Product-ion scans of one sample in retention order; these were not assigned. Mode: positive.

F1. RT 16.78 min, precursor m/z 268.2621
> 91.045(56)
> 95.075(53)
> 100.075(39)
> 104.959(18)
> 119.082(43)
> 137.057(53)
> 266.110(100)

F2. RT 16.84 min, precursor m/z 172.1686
> 97.066(24)
> 116.111(100)
> 130.158(80)
> 172.173(37)

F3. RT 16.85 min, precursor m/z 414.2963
> 105.069(7)
> 107.077(7)
> 112.074(6)
> 131.083(5)
> 149.136(6)
> 155.067(5)
> 256.130(5)
> 267.173(13)
> 281.094(12)
> 288.081(6)
> 298.133(6)
> 301.088(5)
> 304.280(5)
> 306.215(6)
> 321.262(16)
> 332.220(6)
> 339.265(47)
> 344.113(100)
> 352.130(5)
> 366.127(5)
> 370.139(9)
> 371.146(6)
> 395.115(7)
> 398.131(46)
> 399.149(10)
> 412.175(10)
> 412.320(9)
> 414.300(63)

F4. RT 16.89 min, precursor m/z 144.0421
> 97.100(25)
> 99.035(43)
> 112.019(44)
> 113.026(100)
> 114.024(32)

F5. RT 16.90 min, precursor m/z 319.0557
> 98.047(16)
> 105.065(27)
> 106.076(18)
> 116.042(16)
> 117.071(16)
> 128.109(14)
> 130.057(31)
> 152.175(15)
> 163.107(19)
> 255.101(16)
> 255.993(16)
> 256.085(16)
> 268.100(14)
> 269.088(20)
> 272.119(22)
> 273.102(32)
> 274.119(28)
> 275.194(14)
> 277.124(15)
> 282.271(13)
> 283.190(26)
> 285.099(25)
> 289.145(24)
> 300.197(18)
> 303.045(35)
> 303.214(19)
> 317.164(18)
> 319.058(100)

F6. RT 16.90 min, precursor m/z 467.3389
> 105.070(5)
> 266.129(16)
> 294.127(7)
> 339.267(8)
> 414.299(100)
> 415.300(25)
> 416.306(4)
> 432.306(16)
> 433.311(5)

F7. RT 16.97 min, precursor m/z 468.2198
> 266.128(100)
> 267.130(19)
> 294.120(87)
> 295.124(16)
> 414.301(40)
> 415.300(16)
> 432.319(6)
> 433.317(5)

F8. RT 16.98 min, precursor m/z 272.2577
> 99.038(1)
> 104.066(12)
> 105.077(3)
> 116.048(1)
> 127.885(1)
> 140.082(2)
> 142.044(1)
> 150.017(1)
> 152.098(2)
> 201.059(1)
> 204.111(2)
> 219.242(1)
> 253.068(1)
> 253.855(1)
> 255.073(3)
> 255.144(2)
> 257.094(1)
> 269.948(1)
> 270.221(1)
> 272.257(100)

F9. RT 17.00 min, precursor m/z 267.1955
> 91.048(25)
> 92.060(19)
> 92.861(8)
> 95.080(33)
> 99.080(19)
> 103.052(45)
> 104.056(34)
> 104.857(14)
> 105.070(100)
> 106.072(17)
> 107.072(25)
> 109.081(18)
> 110.105(18)
> 111.073(6)
> 112.040(9)
> 115.102(19)
> 116.053(4)
> 118.865(16)
> 118.983(6)
> 119.081(20)
> 121.058(16)
> 123.037(13)
> 125.089(14)
> 139.108(16)
> 141.054(14)
> 143.068(13)
> 145.093(15)
> 190.037(13)

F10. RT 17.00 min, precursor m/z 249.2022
> 92.048(35)
> 101.052(29)
> 105.092(39)
> 111.020(30)
> 113.015(59)
> 116.065(29)
> 117.047(9)
> 119.087(30)
> 121.071(42)
> 122.081(29)
> 126.101(29)
> 130.043(100)
> 133.090(38)
> 133.960(36)
> 146.081(53)
> 146.997(9)
> 247.091(38)

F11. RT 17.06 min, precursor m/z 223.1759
> 79.053(13)
> 91.052(81)
> 92.054(40)
> 93.067(100)
> 94.067(18)
> 95.089(48)
> 97.061(23)
> 104.063(14)
> 105.063(57)
> 106.065(15)
> 107.077(23)
> 109.016(10)
> 109.092(13)
> 109.932(4)
> 114.134(6)
> 116.053(14)
> 119.077(12)
> 121.094(19)
> 122.095(15)
> 128.081(17)
> 130.081(11)
> 131.075(31)
> 133.077(17)
> 137.893(9)
> 142.093(11)
> 144.084(13)
> 159.117(17)

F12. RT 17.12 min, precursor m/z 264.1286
> 106.037(34)
> 121.050(100)
> 122.051(15)
> 123.067(15)
> 148.067(16)
> 164.017(16)
> 179.030(7)
> 196.062(16)
> 208.070(6)

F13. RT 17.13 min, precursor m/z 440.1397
> 379.108(19)
> 380.117(63)
> 381.118(16)
> 382.133(4)
> 440.136(100)

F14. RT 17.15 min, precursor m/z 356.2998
> 92.054(25)
> 99.030(33)
> 100.064(21)
> 105.064(41)
> 107.090(54)
> 109.100(36)
> 121.104(44)
> 143.075(29)
> 158.058(21)
> 265.086(26)
> 274.085(34)
> 275.176(24)
> 280.144(21)
> 285.094(23)
> 294.230(27)
> 295.160(23)
> 296.102(23)
> 299.127(26)
> 310.101(24)
> 311.092(21)
> 312.112(22)
> 321.255(27)
> 322.337(22)
> 338.221(67)
> 339.268(100)
> 340.133(26)
> 340.273(42)
> 354.199(39)

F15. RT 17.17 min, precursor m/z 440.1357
> 379.110(16)
> 380.116(61)
> 381.118(18)
> 440.138(100)

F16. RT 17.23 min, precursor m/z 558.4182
> 115.068(21)
> 117.087(99)
> 262.272(20)
> 272.112(22)
> 273.110(63)
> 274.102(48)
> 281.191(21)
> 284.105(22)
> 285.038(19)
> 285.174(18)
> 291.216(80)
> 292.111(21)
> 307.187(42)
> 322.148(20)
> 347.072(19)
> 349.265(23)
> 367.271(38)
> 381.323(23)
> 393.101(31)
> 407.261(21)
> 426.133(20)
> 483.351(19)
> 513.321(20)
> 540.393(27)
> 541.392(100)
> 556.186(39)
> 556.324(46)
> 558.418(79)

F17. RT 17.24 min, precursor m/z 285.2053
> 91.044(21)
> 93.060(23)
> 94.070(9)
> 95.085(12)
> 102.038(13)
> 103.053(36)
> 104.059(10)
> 105.070(95)
> 107.057(16)
> 109.093(14)
> 111.044(11)
> 115.055(52)
> 117.059(17)
> 118.070(11)
> 119.082(12)
> 121.100(13)
> 130.063(30)
> 133.097(11)
> 170.058(10)
> 217.083(12)
> 257.099(14)
> 259.127(100)
> 268.086(18)
> 269.097(24)
> 271.080(11)
> 274.082(18)
> 282.098(13)
> 283.261(12)

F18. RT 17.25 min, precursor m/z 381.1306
> 105.067(4)
> 106.058(4)
> 144.105(2)
> 264.065(3)
> 265.098(2)
> 273.114(5)
> 274.091(2)
> 282.118(2)
> 283.117(4)
> 314.125(2)
> 324.070(3)
> 327.219(2)
> 329.241(5)
> 338.180(2)
> 346.142(4)
> 347.113(3)
> 348.104(5)
> 349.199(2)
> 361.097(3)
> 362.153(3)
> 363.116(3)
> 364.095(5)
> 364.297(4)
> 365.107(10)
> 378.320(6)
> 379.131(7)
> 379.311(34)
> 381.133(100)

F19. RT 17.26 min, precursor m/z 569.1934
> 268.253(4)
> 269.104(4)
> 275.084(4)
> 287.126(4)
> 294.102(12)
> 295.108(14)
> 296.117(100)
> 297.116(21)
> 298.127(11)
> 333.195(4)
> 366.138(4)
> 380.102(4)
> 441.236(5)
> 551.134(4)
> 566.358(5)
> 567.205(5)
> 569.198(69)

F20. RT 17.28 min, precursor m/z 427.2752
> 95.081(9)
> 105.066(28)
> 107.118(11)
> 115.049(14)
> 121.066(15)
> 130.061(23)
> 131.078(10)
> 160.034(10)
> 269.188(9)
> 281.092(9)
> 315.229(23)
> 328.097(9)
> 342.822(9)
> 354.266(10)
> 355.267(73)
> 356.258(30)
> 371.253(18)
> 373.263(60)
> 380.118(11)
> 382.286(12)
> 387.135(9)
> 391.266(22)
> 399.288(34)
> 407.320(9)
> 409.273(81)
> 410.271(37)
> 411.273(9)
> 427.278(100)

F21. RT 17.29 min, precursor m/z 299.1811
> 96.041(3)
> 103.048(3)
> 105.097(2)
> 107.059(3)
> 119.082(2)
> 127.023(3)
> 128.073(2)
> 129.059(3)
> 130.062(9)
> 135.066(4)
> 158.058(5)
> 188.979(2)
> 235.096(2)
> 254.241(2)
> 266.163(3)
> 267.106(2)
> 268.101(2)
> 268.267(28)
> 269.085(2)
> 269.259(5)
> 272.201(4)
> 280.182(2)
> 282.075(2)
> 282.278(18)
> 283.076(3)
> 283.305(3)
> 284.163(18)
> 299.182(100)

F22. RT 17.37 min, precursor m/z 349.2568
> 98.056(16)
> 106.041(18)
> 107.065(16)
> 109.044(18)
> 124.013(17)
> 128.048(16)
> 132.090(13)
> 133.116(16)
> 151.100(19)
> 259.083(15)
> 275.069(13)
> 276.071(100)
> 277.093(13)
> 287.092(18)
> 289.210(16)
> 294.099(25)
> 302.096(26)
> 302.233(20)
> 303.119(18)
> 304.157(19)
> 308.135(18)
> 315.245(20)
> 330.088(51)
> 331.093(19)
> 333.142(15)
> 347.192(15)
> 347.313(14)
> 349.258(40)

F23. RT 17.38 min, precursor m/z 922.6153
> 144.045(20)
> 257.134(13)
> 270.086(14)
> 275.097(17)
> 288.180(13)
> 316.099(14)
> 323.107(13)
> 381.313(13)
> 393.120(19)
> 395.402(14)
> 414.296(24)
> 432.652(16)
> 450.324(38)
> 451.338(16)
> 454.282(38)
> 460.305(20)
> 472.300(82)
> 473.302(61)
> 474.301(100)
> 475.306(56)
> 476.156(46)
> 476.285(26)
> 477.117(17)
> 478.155(22)
> 478.274(20)
> 539.210(13)
> 540.218(13)
> 556.162(15)

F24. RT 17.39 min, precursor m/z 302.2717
> 91.052(19)
> 95.075(20)
> 102.058(12)
> 103.106(8)
> 106.083(11)
> 107.089(9)
> 108.095(11)
> 120.059(15)
> 131.092(10)
> 133.106(9)
> 253.069(9)
> 254.082(25)
> 255.095(51)
> 257.137(12)
> 258.109(10)
> 259.145(11)
> 260.180(10)
> 261.101(12)
> 270.070(15)
> 271.094(11)
> 273.062(9)
> 283.083(100)
> 283.292(11)
> 284.104(24)
> 285.108(10)
> 287.067(8)
> 287.155(8)
> 300.194(37)

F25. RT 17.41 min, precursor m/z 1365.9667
> 414.296(36)
> 415.303(10)
> 432.308(27)
> 433.310(10)
> 448.304(6)
> 450.320(100)
> 451.322(26)
> 457.095(36)
> 458.103(15)
> 459.097(6)
> 472.301(10)
> 473.302(5)
> 899.630(36)
> 900.633(20)
> 901.653(5)
> 902.662(4)
> 916.655(20)
> 917.661(11)
> 918.654(5)
> 921.632(7)

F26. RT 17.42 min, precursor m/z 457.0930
> 293.088(5)
> 294.101(7)
> 299.063(6)
> 321.085(29)
> 322.094(6)
> 326.073(33)
> 327.068(13)
> 337.068(13)
> 353.062(21)
> 354.069(43)
> 355.070(9)
> 356.063(4)
> 382.063(36)
> 383.062(9)
> 400.073(100)
> 401.077(20)
> 402.072(5)
> 457.094(49)

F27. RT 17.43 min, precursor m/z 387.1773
> 103.055(6)
> 105.068(100)
> 121.062(9)
> 367.086(6)
> 368.087(11)

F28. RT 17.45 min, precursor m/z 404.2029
> 91.049(8)
> 93.065(9)
> 103.051(4)
> 105.068(100)
> 106.071(10)
> 121.063(19)
> 387.179(6)

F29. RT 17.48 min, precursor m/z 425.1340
> 109.056(14)
> 115.072(18)
> 121.063(25)
> 135.115(15)
> 249.144(13)
> 267.128(18)
> 274.106(15)
> 279.164(15)
> 283.083(16)
> 291.168(13)
> 319.247(18)
> 329.203(14)
> 335.319(14)
> 337.250(25)
> 339.010(16)
> 353.243(49)
> 355.260(100)
> 356.284(28)
> 368.153(13)
> 373.263(13)
> 380.144(18)
> 389.267(21)
> 405.262(15)
> 407.166(17)
> 407.861(20)
> 409.272(19)
> 423.248(18)
> 425.133(69)

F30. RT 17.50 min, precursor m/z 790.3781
> 105.069(37)
> 106.072(5)
> 121.062(9)
> 387.177(100)
> 388.183(31)
> 389.180(9)
> 404.194(18)
> 405.178(6)
> 407.186(5)
> 409.153(5)

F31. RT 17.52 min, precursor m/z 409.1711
> 105.058(4)
> 266.128(100)
> 267.135(17)
> 269.099(4)
> 294.124(19)
> 295.127(7)
> 355.258(20)
> 356.260(8)
> 389.248(6)

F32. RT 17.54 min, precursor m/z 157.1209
> 75.088(6)
> 89.034(18)
> 102.045(100)
> 103.049(67)
> 103.865(7)
> 104.039(10)
> 130.072(35)
> 131.058(13)

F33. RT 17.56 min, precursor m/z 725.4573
> 266.128(9)
> 274.120(5)
> 279.116(4)
> 281.080(4)
> 288.080(4)
> 295.121(5)
> 301.098(4)
> 316.312(4)
> 317.080(4)
> 318.293(7)
> 330.123(4)
> 335.098(6)
> 337.188(4)
> 339.197(6)
> 354.238(4)
> 378.112(4)
> 388.175(5)
> 395.228(8)
> 396.130(4)
> 396.326(42)
> 397.326(16)
> 409.178(21)
> 410.181(5)
> 423.345(4)
> 453.153(5)
> 596.349(4)
> 670.534(4)
> 725.458(100)

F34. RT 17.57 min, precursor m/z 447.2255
> 105.070(3)
> 143.073(3)
> 144.051(4)
> 246.089(7)
> 274.086(71)
> 275.087(14)
> 356.312(3)
> 414.304(22)
> 445.262(4)
> 447.226(100)

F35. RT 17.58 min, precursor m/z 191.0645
> 91.055(45)
> 103.071(7)
> 105.071(15)
> 109.060(5)
> 112.019(26)
> 114.032(20)
> 115.063(19)
> 115.977(7)
> 116.041(16)
> 119.046(65)
> 119.953(9)
> 128.027(20)
> 130.044(28)
> 130.108(28)
> 134.060(21)
> 143.054(100)
> 144.097(19)
> 161.113(27)

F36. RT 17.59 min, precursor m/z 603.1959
> 98.094(16)
> 130.050(17)
> 144.074(21)
> 271.112(15)
> 273.099(80)
> 274.097(100)
> 275.090(37)
> 277.200(15)
> 286.094(18)
> 288.103(14)
> 292.099(55)
> 302.130(14)
> 323.087(18)
> 323.245(19)
> 330.127(41)
> 396.318(17)
> 414.133(17)
> 415.164(13)
> 431.146(17)
> 455.139(13)
> 458.145(29)
> 459.151(28)
> 585.233(22)
> 585.379(28)
> 586.194(17)
> 586.394(16)
> 601.238(23)
> 603.202(44)

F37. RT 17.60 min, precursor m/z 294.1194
> 89.033(21)
> 102.039(39)
> 105.071(47)
> 109.066(36)
> 111.081(51)
> 128.053(31)
> 129.082(27)
> 130.064(48)
> 140.971(43)
> 147.848(12)
> 151.115(37)
> 167.084(22)
> 206.075(51)
> 213.078(10)
> 215.849(15)
> 250.048(100)
> 263.082(26)
> 264.088(37)
> 265.734(20)
> 267.094(40)
> 267.291(11)
> 268.256(8)
> 274.204(44)
> 276.089(51)
> 277.140(51)
> 278.110(37)
> 280.146(42)
> 292.186(36)

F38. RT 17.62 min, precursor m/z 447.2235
> 246.090(6)
> 274.086(67)
> 275.088(14)
> 402.156(5)
> 447.226(100)

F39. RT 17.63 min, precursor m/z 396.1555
> 103.055(1)
> 105.067(6)
> 107.079(1)
> 121.029(2)
> 122.029(1)
> 130.060(2)
> 143.071(1)
> 144.074(1)
> 154.071(1)
> 246.095(1)
> 247.098(1)
> 273.094(4)
> 274.088(3)
> 275.087(1)
> 292.096(14)
> 293.095(3)
> 294.098(1)
> 340.283(1)
> 341.270(1)
> 358.295(3)
> 378.115(1)
> 394.106(1)
> 394.307(1)
> 396.156(100)

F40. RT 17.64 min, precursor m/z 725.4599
> 287.086(2)
> 317.210(5)
> 331.181(4)
> 332.188(2)
> 333.199(6)
> 334.215(2)
> 335.208(6)
> 356.288(4)
> 374.294(2)
> 392.317(5)
> 396.322(41)
> 397.325(16)
> 412.315(3)
> 414.303(5)
> 573.401(2)
> 725.460(100)

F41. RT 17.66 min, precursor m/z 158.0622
> 100.010(27)
> 102.047(56)
> 103.049(68)
> 103.931(5)
> 104.051(14)
> 105.878(11)
> 128.045(26)
> 130.062(100)
> 133.931(6)

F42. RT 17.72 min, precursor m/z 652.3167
> 259.125(16)
> 273.136(17)
> 277.124(8)
> 291.147(17)
> 294.118(11)
> 327.149(19)
> 341.159(14)
> 345.152(100)
> 346.169(13)
> 356.289(9)
> 359.171(48)
> 363.153(14)
> 377.173(45)
> 392.328(12)
> 414.301(13)
> 431.183(15)
> 445.209(46)
> 449.212(10)
> 463.211(48)
> 464.233(11)
> 531.236(11)
> 549.255(22)
> 550.253(19)
> 635.283(12)
> 636.283(17)
> 649.371(8)
> 650.466(8)
> 652.316(18)

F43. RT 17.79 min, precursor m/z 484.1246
> 130.060(3)
> 353.119(3)
> 378.106(5)
> 379.109(15)
> 380.119(18)
> 381.132(2)
> 395.094(3)
> 396.121(2)
> 397.105(2)
> 431.314(2)
> 437.115(4)
> 438.123(34)
> 439.120(11)
> 440.136(2)
> 449.295(1)
> 482.179(2)
> 482.283(1)
> 484.125(100)

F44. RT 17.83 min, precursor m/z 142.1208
> 98.000(33)
> 112.019(79)
> 113.028(100)
> 126.027(7)

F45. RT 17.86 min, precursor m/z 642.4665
> 98.090(4)
> 120.091(4)
> 128.095(4)
> 272.288(4)
> 294.118(6)
> 299.079(5)
> 311.119(8)
> 312.098(4)
> 313.162(3)
> 333.143(3)
> 335.128(3)
> 340.077(3)
> 345.183(4)
> 354.213(4)
> 355.192(11)
> 356.169(5)
> 358.259(3)
> 365.094(3)
> 378.054(3)
> 380.334(3)
> 386.147(4)
> 429.168(3)
> 437.253(4)
> 552.384(4)
> 598.207(6)
> 639.308(5)
> 640.189(7)
> 642.467(100)

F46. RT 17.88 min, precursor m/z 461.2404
> 246.092(8)
> 274.086(60)
> 275.099(8)
> 277.214(3)
> 461.238(100)

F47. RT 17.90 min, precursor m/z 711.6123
> 93.061(14)
> 95.086(22)
> 105.069(14)
> 107.079(16)
> 109.103(12)
> 119.091(12)
> 123.115(12)
> 273.253(16)
> 277.099(42)
> 278.092(20)
> 286.255(15)
> 287.221(11)
> 309.200(23)
> 353.215(17)
> 373.280(16)
> 411.359(12)
> 425.216(13)
> 427.232(13)
> 453.301(48)
> 521.450(11)
> 547.470(12)
> 585.520(12)
> 603.551(100)
> 604.561(45)
> 621.571(35)
> 622.539(29)
> 640.584(13)
> 675.582(13)

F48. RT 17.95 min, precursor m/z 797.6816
> 95.085(7)
> 105.064(8)
> 107.083(31)
> 109.099(30)
> 113.099(8)
> 123.111(19)
> 273.099(10)
> 309.206(9)
> 367.327(7)
> 368.148(11)
> 369.219(9)
> 409.823(7)
> 412.089(41)
> 424.389(8)
> 453.293(12)
> 462.235(7)
> 478.454(9)
> 653.603(8)
> 671.615(43)
> 672.612(100)
> 673.614(25)
> 674.609(9)
> 689.630(52)
> 690.619(37)
> 691.614(27)
> 707.635(14)
> 708.640(26)
> 709.625(11)

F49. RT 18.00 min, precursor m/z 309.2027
> 94.067(48)
> 95.088(15)
> 98.089(48)
> 105.063(96)
> 108.037(26)
> 109.027(45)
> 118.066(43)
> 119.069(43)
> 120.042(48)
> 135.108(34)
> 248.106(47)
> 261.130(58)
> 263.169(30)
> 265.215(33)
> 268.259(36)
> 274.258(46)
> 275.193(37)
> 276.103(21)
> 277.103(29)
> 282.103(100)
> 290.185(31)
> 291.087(44)
> 291.198(29)
> 292.157(46)
> 293.288(56)
> 293.896(20)
> 296.886(30)
> 307.121(41)

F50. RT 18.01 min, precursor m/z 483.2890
> 101.049(4)
> 119.085(6)
> 120.038(4)
> 250.108(4)
> 271.086(7)
> 273.106(4)
> 283.235(5)
> 295.117(6)
> 296.102(5)
> 337.125(6)
> 338.094(6)
> 350.088(4)
> 354.068(6)
> 378.203(4)
> 379.111(4)
> 380.103(4)
> 381.120(5)
> 412.318(6)
> 413.293(4)
> 413.431(6)
> 414.312(6)
> 428.284(5)
> 431.316(29)
> 437.107(5)
> 438.112(18)
> 449.294(6)
> 481.367(4)
> 483.288(100)

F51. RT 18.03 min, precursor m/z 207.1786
> 91.054(84)
> 95.080(13)
> 102.117(6)
> 103.057(42)
> 105.063(100)
> 107.077(63)
> 109.094(18)
> 114.021(18)
> 115.049(29)
> 119.081(25)
> 120.086(17)
> 123.054(21)
> 137.069(29)
> 179.099(25)
> 189.167(22)

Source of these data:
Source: Bacteria (unidentified marine isolate)
Instrument: micrOTOF-Q II
Study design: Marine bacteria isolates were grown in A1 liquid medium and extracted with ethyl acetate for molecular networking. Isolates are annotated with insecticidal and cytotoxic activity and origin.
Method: C18 reverse phase, ESI positive, micrOTOF-Q II
Extract: ethyl acetate
Insecticidal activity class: C
Medium: A1 liquid medium
Material: bacterial culture extract
Dataset: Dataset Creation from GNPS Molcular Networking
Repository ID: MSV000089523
